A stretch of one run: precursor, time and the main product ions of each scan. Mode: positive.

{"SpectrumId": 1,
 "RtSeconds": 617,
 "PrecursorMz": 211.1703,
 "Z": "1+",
 "peaks": [[95.121, 9], [97.115, 12], [109.119, 26], [123.093, 20], [127.065, 19], [137.082, 11], [141.092, 17], [155.068, 12], [165.157, 100], [193.143, 24]]}

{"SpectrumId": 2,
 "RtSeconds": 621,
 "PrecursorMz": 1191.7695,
 "peaks": [[368.313, 50], [579.397, 60], [760.478, 69], [898.340, 55], [935.432, 54], [1061.991, 100], [1150.367, 48], [1156.407, 50], [1157.043, 93], [1174.850, 99]]}

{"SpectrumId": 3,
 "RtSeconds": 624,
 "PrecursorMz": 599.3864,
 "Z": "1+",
 "peaks": [[166.186, 5], [184.196, 47], [216.161, 10], [298.188, 100], [385.302, 21], [460.428, 19], [467.367, 9], [499.301, 25], [581.322, 5], [582.405, 5]]}

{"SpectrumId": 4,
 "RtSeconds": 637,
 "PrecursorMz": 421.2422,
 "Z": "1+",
 "peaks": [[291.193, 28], [375.250, 11], [376.258, 100]]}

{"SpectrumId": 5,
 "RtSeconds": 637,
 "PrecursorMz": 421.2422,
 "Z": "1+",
 "peaks": [[319.198, 100], [337.201, 18], [375.269, 7], [376.270, 27], [403.319, 4]]}

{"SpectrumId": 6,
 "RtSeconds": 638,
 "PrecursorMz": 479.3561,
 "peaks": [[227.238, 4], [367.337, 4], [392.253, 100], [419.345, 5], [421.352, 4], [434.409, 6], [460.413, 3], [461.328, 19], [462.309, 3]]}

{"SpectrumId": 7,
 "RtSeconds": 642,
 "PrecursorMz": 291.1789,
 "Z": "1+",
 "peaks": [[89.051, 6], [149.184, 8], [151.067, 27], [169.195, 20], [179.100, 28], [207.212, 12], [221.129, 14], [234.274, 7], [235.071, 100], [273.215, 67]]}

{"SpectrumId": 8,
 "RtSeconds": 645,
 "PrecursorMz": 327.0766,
 "peaks": [[149.067, 21], [205.107, 37], [251.057, 21], [253.212, 21], [267.236, 24], [271.155, 34], [281.311, 21], [285.325, 14], [291.335, 24], [309.258, 100]]}

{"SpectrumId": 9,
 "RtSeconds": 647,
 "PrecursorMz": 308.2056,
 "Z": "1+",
 "peaks": [[207.066, 84], [221.106, 15], [224.150, 25], [252.175, 11], [253.182, 35], [272.283, 12], [276.345, 10], [277.220, 12], [290.226, 78], [291.179, 100]]}

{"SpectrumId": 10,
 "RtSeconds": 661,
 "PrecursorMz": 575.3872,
 "peaks": [[515.368, 23], [558.330, 100], [559.368, 14]]}

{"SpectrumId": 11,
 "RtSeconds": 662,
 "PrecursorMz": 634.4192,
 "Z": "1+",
 "peaks": [[235.083, 6], [277.204, 8], [321.187, 4], [505.257, 8], [562.825, 11], [563.454, 4], [604.263, 8], [616.761, 6], [617.432, 59], [626.000, 100]]}

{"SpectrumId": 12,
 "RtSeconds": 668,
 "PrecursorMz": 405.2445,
 "peaks": [[169.133, 6], [170.141, 23], [291.193, 11], [303.180, 100], [321.191, 8], [375.250, 57]]}

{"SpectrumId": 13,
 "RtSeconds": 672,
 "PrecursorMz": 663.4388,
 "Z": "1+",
 "peaks": [[551.466, 5], [603.432, 60], [607.405, 26], [646.410, 100], [655.037, 5]]}

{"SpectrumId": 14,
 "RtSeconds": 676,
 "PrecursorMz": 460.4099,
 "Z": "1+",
 "peaks": [[140.131, 12], [227.176, 4], [321.323, 30], [347.387, 8], [348.326, 100], [349.383, 8], [353.203, 5], [405.248, 5], [442.327, 9], [443.329, 11]]}

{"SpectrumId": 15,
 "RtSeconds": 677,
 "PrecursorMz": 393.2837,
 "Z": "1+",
 "peaks": [[123.079, 3], [149.059, 12], [207.113, 3], [261.144, 4], [307.185, 5], [308.196, 33], [309.200, 100], [333.238, 6], [337.023, 14], [375.246, 56]]}

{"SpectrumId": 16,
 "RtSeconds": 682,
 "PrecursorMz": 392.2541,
 "peaks": [[207.112, 8], [223.127, 4], [306.180, 19], [307.183, 61], [308.187, 100], [374.242, 23]]}

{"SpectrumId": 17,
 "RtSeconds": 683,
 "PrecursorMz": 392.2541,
 "peaks": [[290.218, 4], [306.249, 5], [307.269, 16], [308.263, 24], [374.267, 100], [374.973, 3]]}

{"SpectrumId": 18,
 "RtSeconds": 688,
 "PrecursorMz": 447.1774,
 "peaks": [[219.116, 22], [233.081, 27], [249.030, 11], [251.058, 17], [289.096, 15], [341.118, 100], [355.127, 19], [429.309, 37], [430.298, 29], [438.282, 30]]}

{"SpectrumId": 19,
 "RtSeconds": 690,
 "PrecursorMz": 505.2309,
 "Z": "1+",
 "peaks": [[227.220, 21], [393.339, 69], [399.251, 24], [447.374, 26], [449.367, 17], [459.472, 12], [467.370, 49], [469.470, 17], [487.322, 100], [488.428, 28]]}

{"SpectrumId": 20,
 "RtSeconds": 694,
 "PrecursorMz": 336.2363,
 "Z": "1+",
 "peaks": [[195.150, 13], [196.158, 13], [235.198, 9], [276.066, 8], [278.236, 8], [280.227, 10], [291.073, 100], [308.210, 5], [318.222, 73], [319.294, 12]]}

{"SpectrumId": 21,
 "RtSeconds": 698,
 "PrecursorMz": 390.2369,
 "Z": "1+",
 "peaks": [[223.124, 4], [306.170, 100], [307.173, 17], [362.247, 6], [390.232, 27]]}

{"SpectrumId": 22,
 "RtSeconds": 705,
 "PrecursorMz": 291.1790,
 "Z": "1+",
 "peaks": [[89.105, 8], [133.038, 9], [149.106, 9], [151.097, 46], [169.112, 43], [179.096, 12], [235.124, 43], [245.285, 10], [249.251, 17], [273.227, 100]]}

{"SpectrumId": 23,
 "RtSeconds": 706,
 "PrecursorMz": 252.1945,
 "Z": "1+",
 "peaks": [[90.915, 26], [97.100, 36], [99.973, 29], [164.071, 84], [164.142, 43], [178.157, 58], [195.136, 29], [196.096, 41], [205.235, 28], [234.193, 100]]}

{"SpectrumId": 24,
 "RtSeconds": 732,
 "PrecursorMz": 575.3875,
 "peaks": [[515.347, 25], [558.311, 100], [559.347, 15]]}

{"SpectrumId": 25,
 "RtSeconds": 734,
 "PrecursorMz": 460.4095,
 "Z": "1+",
 "peaks": [[140.126, 11], [321.248, 27], [347.370, 9], [348.323, 100], [349.271, 6]]}

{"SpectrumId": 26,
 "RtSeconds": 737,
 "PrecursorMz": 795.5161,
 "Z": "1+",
 "peaks": [[121.064, 17], [131.070, 13], [133.085, 100], [147.080, 16], [165.090, 22], [177.111, 31], [233.189, 56], [259.204, 11], [277.215, 91], [321.241, 12]]}

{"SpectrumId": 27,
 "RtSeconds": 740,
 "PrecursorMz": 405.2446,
 "peaks": [[169.133, 10], [170.141, 42], [291.193, 11], [303.180, 100], [321.191, 8], [375.250, 55]]}

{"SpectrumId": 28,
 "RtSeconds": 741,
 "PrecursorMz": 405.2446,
 "peaks": [[169.128, 5], [170.133, 17], [303.152, 100], [375.256, 84], [387.293, 5]]}

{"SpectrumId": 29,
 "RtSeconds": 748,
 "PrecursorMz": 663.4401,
 "peaks": [[551.427, 5], [603.423, 62], [607.423, 23], [646.402, 100], [654.933, 4]]}

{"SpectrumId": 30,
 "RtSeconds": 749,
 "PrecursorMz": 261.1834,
 "peaks": [[135.134, 13], [149.123, 21], [177.117, 33], [187.217, 11], [191.122, 97], [201.188, 12], [203.147, 16], [205.165, 22], [233.227, 12], [243.163, 100]]}

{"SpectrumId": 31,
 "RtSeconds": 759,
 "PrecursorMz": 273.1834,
 "peaks": [[135.140, 10], [149.102, 20], [177.214, 13], [189.228, 11], [203.152, 11], [215.234, 7], [217.165, 36], [231.186, 8], [255.216, 100], [256.206, 10]]}

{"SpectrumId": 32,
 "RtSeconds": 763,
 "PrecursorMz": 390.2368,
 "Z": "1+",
 "peaks": [[223.086, 3], [306.187, 100], [307.124, 17], [362.230, 6]]}

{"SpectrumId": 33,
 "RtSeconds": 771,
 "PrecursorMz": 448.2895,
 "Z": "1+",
 "peaks": [[308.185, 3], [342.211, 3], [390.203, 100], [393.205, 4], [403.182, 5], [430.331, 13], [431.288, 12], [439.777, 14], [440.455, 3]]}

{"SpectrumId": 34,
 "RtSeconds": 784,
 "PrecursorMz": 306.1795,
 "peaks": [[91.054, 3], [92.057, 2], [212.237, 4], [213.240, 7], [222.123, 6], [223.107, 3], [306.180, 100]]}

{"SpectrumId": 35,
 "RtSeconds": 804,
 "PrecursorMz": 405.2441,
 "peaks": [[169.133, 15], [170.141, 62], [291.193, 11], [303.180, 100], [321.191, 8], [375.250, 56]]}

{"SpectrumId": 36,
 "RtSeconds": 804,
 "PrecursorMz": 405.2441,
 "peaks": [[169.152, 8], [170.126, 25], [303.182, 100], [375.248, 85], [387.276, 5]]}

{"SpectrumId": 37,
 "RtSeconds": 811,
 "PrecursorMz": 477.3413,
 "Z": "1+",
 "peaks": [[102.141, 3], [377.907, 4], [390.233, 100], [419.424, 3], [459.351, 14], [460.285, 6]]}

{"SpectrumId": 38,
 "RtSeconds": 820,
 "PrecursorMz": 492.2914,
 "peaks": [[363.361, 14], [379.319, 86], [380.345, 56], [405.308, 60], [447.219, 47], [457.187, 17], [473.446, 12], [474.431, 58], [475.348, 100], [483.759, 34]]}

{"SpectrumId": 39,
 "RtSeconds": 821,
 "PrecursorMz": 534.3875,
 "peaks": [[121.064, 48], [133.085, 100], [134.089, 43], [165.090, 49], [166.094, 33], [233.189, 40], [234.193, 37], [277.215, 43], [278.218, 60], [279.222, 49]]}

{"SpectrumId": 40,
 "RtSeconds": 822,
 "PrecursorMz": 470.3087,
 "peaks": [[133.085, 26], [149.023, 24], [227.200, 18], [235.095, 34], [236.099, 28], [315.178, 52], [384.114, 64], [401.121, 20], [402.125, 100], [470.311, 16]]}

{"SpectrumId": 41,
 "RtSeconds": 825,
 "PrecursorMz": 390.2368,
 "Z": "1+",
 "peaks": [[223.125, 4], [306.231, 100], [307.179, 17], [362.259, 5]]}

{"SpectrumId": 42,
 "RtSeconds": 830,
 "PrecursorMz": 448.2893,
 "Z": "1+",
 "peaks": [[390.180, 100], [390.832, 4], [430.336, 6], [431.217, 5], [439.721, 12], [448.290, 16]]}

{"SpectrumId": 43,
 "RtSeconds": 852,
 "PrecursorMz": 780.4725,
 "peaks": [[405.429, 4], [687.624, 17], [717.663, 3], [731.644, 6], [744.548, 4], [745.668, 12], [748.650, 4], [762.789, 36], [763.649, 100], [771.517, 7]]}

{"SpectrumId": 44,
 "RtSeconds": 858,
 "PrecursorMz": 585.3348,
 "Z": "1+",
 "peaks": [[159.058, 3], [216.115, 50], [298.167, 7], [331.171, 4], [371.246, 100], [453.321, 5], [538.379, 9]]}

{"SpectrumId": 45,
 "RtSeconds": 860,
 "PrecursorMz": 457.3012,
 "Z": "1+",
 "peaks": [[325.190, 7], [335.168, 7], [355.166, 8], [383.364, 6], [397.406, 8], [399.331, 100], [401.302, 9], [412.262, 6], [439.208, 41], [440.282, 29]]}

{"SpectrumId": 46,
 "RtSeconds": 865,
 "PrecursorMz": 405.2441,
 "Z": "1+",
 "peaks": [[169.133, 13], [170.141, 47], [291.193, 21], [303.180, 100], [321.191, 10], [375.250, 61]]}

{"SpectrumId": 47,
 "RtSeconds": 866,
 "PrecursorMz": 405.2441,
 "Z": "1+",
 "peaks": [[169.154, 4], [170.115, 14], [303.184, 100], [375.264, 80], [387.294, 5]]}

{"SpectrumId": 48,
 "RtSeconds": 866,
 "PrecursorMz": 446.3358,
 "peaks": [[121.064, 16], [133.085, 30], [134.089, 18], [165.090, 25], [166.094, 20], [279.221, 14], [315.179, 17], [316.182, 60], [317.184, 100], [429.310, 26]]}

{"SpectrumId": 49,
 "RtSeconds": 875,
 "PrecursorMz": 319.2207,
 "peaks": [[137.098, 25], [149.052, 18], [165.069, 9], [179.138, 16], [197.093, 78], [207.044, 18], [217.140, 9], [261.196, 8], [263.084, 77], [301.174, 100]]}

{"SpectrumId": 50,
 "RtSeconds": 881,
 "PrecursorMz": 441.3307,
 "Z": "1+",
 "peaks": [[209.041, 4], [291.249, 5], [315.169, 100], [334.951, 14], [381.380, 5], [385.302, 4], [391.791, 4], [423.304, 19], [424.336, 6], [432.852, 7]]}

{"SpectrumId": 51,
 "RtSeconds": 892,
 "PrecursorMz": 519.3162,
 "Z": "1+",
 "peaks": [[136.052, 7], [184.169, 3], [218.130, 2], [379.198, 3], [383.253, 4], [419.229, 24], [453.330, 2], [456.318, 5], [483.341, 11], [519.318, 100]]}

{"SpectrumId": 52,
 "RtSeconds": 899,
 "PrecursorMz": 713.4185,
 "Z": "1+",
 "peaks": [[159.027, 7], [216.071, 100], [298.170, 54], [416.196, 14], [499.304, 81], [500.359, 5], [538.314, 8], [581.387, 47], [582.395, 4], [704.716, 4]]}

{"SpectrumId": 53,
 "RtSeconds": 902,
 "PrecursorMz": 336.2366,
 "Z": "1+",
 "peaks": [[198.250, 3], [226.232, 5], [235.274, 4], [240.251, 5], [254.312, 3], [273.201, 6], [291.337, 10], [301.317, 34], [318.255, 14], [319.308, 100]]}

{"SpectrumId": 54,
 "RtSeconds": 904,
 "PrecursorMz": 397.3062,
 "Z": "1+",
 "peaks": [[149.086, 4], [271.145, 100], [275.150, 12], [309.364, 4], [337.267, 6], [341.252, 4], [351.299, 10], [355.276, 7], [361.330, 5], [379.269, 42]]}

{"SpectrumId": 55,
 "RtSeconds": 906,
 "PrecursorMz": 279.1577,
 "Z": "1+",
 "peaks": [[149.012, 14], [205.094, 100], [261.272, 11]]}

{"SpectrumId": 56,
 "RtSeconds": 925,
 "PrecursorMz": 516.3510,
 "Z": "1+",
 "peaks": [[277.227, 5], [359.229, 49], [377.315, 5], [404.338, 9], [471.318, 100], [498.310, 7], [499.372, 50], [507.571, 4]]}

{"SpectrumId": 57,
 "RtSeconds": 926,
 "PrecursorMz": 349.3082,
 "peaks": [[95.085, 32], [109.101, 88], [111.116, 28], [121.101, 24], [123.116, 64], [125.096, 24], [137.132, 34], [149.132, 28], [151.148, 38], [349.306, 100]]}

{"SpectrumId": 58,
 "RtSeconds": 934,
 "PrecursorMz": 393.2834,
 "peaks": [[337.167, 4], [357.304, 3], [375.353, 49], [376.298, 100]]}

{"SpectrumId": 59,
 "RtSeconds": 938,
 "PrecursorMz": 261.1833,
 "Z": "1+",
 "peaks": [[135.054, 19], [149.043, 33], [163.089, 28], [177.118, 55], [187.175, 13], [191.094, 63], [203.094, 24], [205.124, 47], [233.152, 15], [243.198, 100]]}

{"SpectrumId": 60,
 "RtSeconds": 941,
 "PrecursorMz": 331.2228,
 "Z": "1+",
 "peaks": [[149.112, 5], [209.223, 4], [219.100, 3], [247.167, 4], [261.155, 100], [275.154, 5], [303.246, 7], [312.388, 4], [313.353, 18]]}

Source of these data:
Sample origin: Homo sapiens
MS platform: LTQ Orbitrap Velos
Time: 36 h
Extract: MPLEx chloroform phase (lipids)
Method: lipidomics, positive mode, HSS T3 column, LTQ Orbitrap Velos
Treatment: icMERS-CoV infection
Material: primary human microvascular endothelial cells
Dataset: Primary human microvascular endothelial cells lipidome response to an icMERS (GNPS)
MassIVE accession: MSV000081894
